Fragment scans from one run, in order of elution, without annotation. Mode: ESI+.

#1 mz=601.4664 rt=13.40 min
peaks = [(118.051,37),(147.112,28),(150.130,68),(158.972,31),(173.078,30),(185.080,44),(200.161,28),(226.956,64),(268.161,28),(281.242,29),(283.278,27),(284.300,30),(383.091,27),(465.249,27),(490.317,27),(598.470,38),(599.476,27),(601.466,999)]

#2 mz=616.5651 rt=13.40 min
peaks = [(137.119,91),(150.132,96),(151.142,82),(164.145,81),(173.082,81),(213.087,89),(259.103,109),(300.284,85),(326.908,88),(393.148,183),(479.373,88),(577.440,86),(613.464,247),(613.564,84),(613.613,98),(614.465,127),(614.576,105),(616.563,999)]

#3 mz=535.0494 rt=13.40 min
peaks = [(116.055,160),(134.999,65),(172.115,564),(173.118,56),(184.901,42),(217.106,42),(282.277,327),(286.036,47),(300.289,178),(471.105,999),(472.107,199),(473.102,757),(474.107,265),(475.100,70),(492.359,54),(532.490,81)]

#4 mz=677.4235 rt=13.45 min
peaks = [(150.127,173),(184.072,119),(200.954,116),(217.108,157),(221.083,136),(233.087,110),(261.076,119),(279.089,200),(449.215,115),(463.302,98),(505.278,94),(565.296,161),(567.316,96),(617.401,205),(633.502,103),(674.479,180),(675.471,144),(677.423,999)]

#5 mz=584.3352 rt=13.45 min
peaks = [(116.055,165),(137.119,160),(148.036,147),(150.128,420),(189.139,156),(217.103,162),(243.933,147),(255.255,142),(282.279,999),(282.331,160),(299.268,167),(300.291,383),(529.386,235),(538.517,444),(545.364,151),(581.500,149),(582.370,221),(584.340,178)]

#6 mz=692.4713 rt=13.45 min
peaks = [(136.111,103),(150.127,276),(182.081,90),(184.076,96),(211.070,115),(243.936,108),(368.081,96),(396.275,92),(424.139,999),(425.149,188),(468.229,96),(494.564,110),(580.339,207),(632.449,189),(689.512,120),(690.477,103),(690.779,95),(692.476,942)]

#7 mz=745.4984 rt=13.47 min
peaks = [(111.116,92),(150.129,171),(167.986,173),(173.080,87),(184.073,230),(206.101,122),(220.105,111),(277.158,107),(278.141,132),(379.224,203),(439.240,103),(491.354,118),(492.346,109),(529.361,97),(605.550,123),(685.478,154),(686.488,164),(745.496,999)]

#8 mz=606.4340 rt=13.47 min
peaks = [(150.125,105),(189.092,86),(200.958,91),(206.898,120),(217.122,83),(273.177,83),(276.162,117),(304.146,178),(322.159,187),(347.291,88),(398.135,88),(435.293,105),(494.304,122),(603.572,216),(604.412,207),(604.460,126),(604.592,317),(606.434,999)]

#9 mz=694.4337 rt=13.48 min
peaks = [(135.006,108),(149.120,87),(150.125,207),(186.140,103),(211.061,92),(226.953,192),(366.166,103),(368.088,167),(396.164,150),(423.718,91),(424.139,999),(425.139,285),(426.140,175),(517.386,105),(558.870,118),(691.447,162),(692.469,391),(694.431,881)]

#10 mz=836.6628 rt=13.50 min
peaks = [(146.979,99),(150.128,71),(173.078,480),(217.112,102),(226.952,212),(309.976,86),(320.007,77),(430.916,130),(441.296,153),(494.563,339),(648.202,76),(652.605,117),(765.556,76),(772.514,90),(776.585,92),(830.214,76),(833.651,113),(836.657,999)]

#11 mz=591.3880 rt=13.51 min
peaks = [(150.127,87),(165.054,31),(173.078,95),(193.049,34),(195.063,38),(211.055,33),(213.076,30),(309.133,27),(310.304,26),(369.153,27),(405.184,25),(479.258,94),(481.264,48),(485.109,23),(551.417,23),(589.440,50),(589.532,27),(591.386,999)]

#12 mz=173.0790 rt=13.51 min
peaks = [(128.059,42),(134.099,67),(135.105,147),(142.063,59),(144.082,84),(155.146,74),(156.075,67),(157.093,93),(158.098,116),(159.088,52),(160.102,61),(161.206,33),(171.196,37),(173.079,999)]

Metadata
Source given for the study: mixed oral bacterial isolates
Mass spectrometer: maXis
Material: biofilm extract
Project: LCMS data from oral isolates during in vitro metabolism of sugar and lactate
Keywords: oral bacteria
